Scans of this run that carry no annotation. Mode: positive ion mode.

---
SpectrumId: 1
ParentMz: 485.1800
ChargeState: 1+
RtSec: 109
msms:
- [80.9481, 59]
- [82.9450, 16]
- [95.0855, 6]
- [102.0914, 12]
- [129.0734, 100]
- [223.0411, 16]
- [229.0517, 11]
- [241.0512, 61]
- [308.7615, 5]
- [339.1078, 41]
- [351.1070, 31]
- [357.1187, 50]
- [369.1176, 49]
- [370.1191, 5]

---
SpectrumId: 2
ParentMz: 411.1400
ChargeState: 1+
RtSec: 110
msms:
- [80.9480, 9]
- [129.0733, 31]
- [223.0406, 21]
- [241.0512, 54]
- [242.0529, 10]
- [247.0962, 18]
- [265.0624, 9]
- [283.0725, 12]
- [351.1067, 85]
- [352.1084, 21]
- [353.1041, 11]
- [369.1174, 100]
- [370.1193, 26]
- [371.1150, 13]

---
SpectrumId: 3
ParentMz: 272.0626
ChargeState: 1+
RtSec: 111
msms:
- [58.0656, 4]
- [84.9598, 35]
- [87.0265, 12]
- [95.0856, 5]
- [102.9704, 6]
- [129.0733, 24]
- [224.9327, 3]
- [226.9303, 4]
- [231.0364, 15]
- [249.0468, 100]
- [250.0503, 4]
- [267.0574, 16]

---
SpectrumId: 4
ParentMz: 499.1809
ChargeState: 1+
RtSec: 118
msms:
- [80.9484, 11]
- [87.0264, 9]
- [129.0733, 17]
- [225.0378, 9]
- [241.0507, 11]
- [242.0520, 11]
- [243.0483, 39]
- [352.1092, 21]
- [353.1039, 68]
- [354.1047, 8]
- [369.1168, 19]
- [370.1189, 26]
- [371.1148, 100]
- [372.1166, 12]

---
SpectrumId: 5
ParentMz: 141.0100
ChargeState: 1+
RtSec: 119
msms:
- [58.9538, 31]
- [72.9374, 10]
- [80.9481, 10]
- [82.9450, 13]
- [95.0856, 6]
- [99.9800, 8]
- [100.0244, 27]
- [113.9638, 28]
- [117.9905, 100]
- [118.0351, 10]
- [118.9915, 8]
- [131.9743, 12]
- [136.0011, 83]
- [137.0020, 8]

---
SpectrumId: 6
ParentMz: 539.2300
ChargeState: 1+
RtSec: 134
msms:
- [101.0420, 7]
- [109.1013, 5]
- [143.0891, 36]
- [237.0563, 12]
- [255.0667, 42]
- [256.0680, 4]
- [379.1380, 78]
- [380.1405, 10]
- [397.1487, 100]
- [398.1508, 15]

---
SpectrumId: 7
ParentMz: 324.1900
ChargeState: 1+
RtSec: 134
msms:
- [69.0702, 13]
- [77.0058, 4]
- [79.0016, 4]
- [111.1169, 4]
- [161.0997, 100]
- [162.1030, 34]
- [163.0951, 90]
- [164.0985, 16]

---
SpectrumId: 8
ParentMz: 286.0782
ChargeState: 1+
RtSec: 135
msms:
- [76.9284, 3]
- [83.0857, 4]
- [84.9598, 35]
- [87.0265, 7]
- [101.0421, 15]
- [102.9703, 5]
- [109.1014, 12]
- [143.0890, 39]
- [222.8995, 15]
- [240.9101, 30]
- [245.0512, 14]
- [263.0623, 100]
- [264.0656, 5]
- [281.0726, 17]

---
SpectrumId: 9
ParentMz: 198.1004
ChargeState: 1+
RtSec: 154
msms:
- [74.0969, 3]
- [74.9313, 100]
- [80.9480, 4]
- [95.0859, 3]
- [115.9576, 32]
- [121.1014, 4]
- [133.9682, 65]
- [151.0383, 4]
- [151.9789, 42]
- [164.0460, 7]
- [179.0692, 5]
- [198.1018, 21]

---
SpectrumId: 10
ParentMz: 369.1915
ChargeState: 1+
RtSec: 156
msms:
- [59.0609, 12]
- [69.0701, 3]
- [149.0419, 5]
- [162.0501, 4]
- [175.1154, 62]
- [176.1186, 3]
- [177.0735, 8]
- [195.0841, 100]
- [196.0873, 6]
- [311.0815, 3]

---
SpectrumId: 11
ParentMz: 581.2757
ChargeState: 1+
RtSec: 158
msms:
- [89.0596, 6]
- [101.0420, 8]
- [115.0576, 6]
- [146.8416, 4]
- [157.1049, 35]
- [251.0715, 8]
- [269.0824, 54]
- [292.1020, 4]
- [407.1696, 69]
- [408.1698, 6]
- [413.1786, 4]
- [425.1802, 100]
- [426.1814, 16]
- [465.7046, 4]

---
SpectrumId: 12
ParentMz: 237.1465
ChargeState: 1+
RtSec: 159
msms:
- [84.9601, 10]
- [180.1024, 4]
- [194.1181, 11]
- [195.0841, 20]
- [196.0880, 6]
- [197.0973, 100]
- [207.1264, 6]
- [232.8784, 9]
- [237.1469, 60]

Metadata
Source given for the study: environmental samples
MS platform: Q Exactive
Preparation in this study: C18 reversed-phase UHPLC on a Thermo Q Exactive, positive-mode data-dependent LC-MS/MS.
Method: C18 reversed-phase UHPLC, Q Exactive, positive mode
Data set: EMP 500 Metabolomics
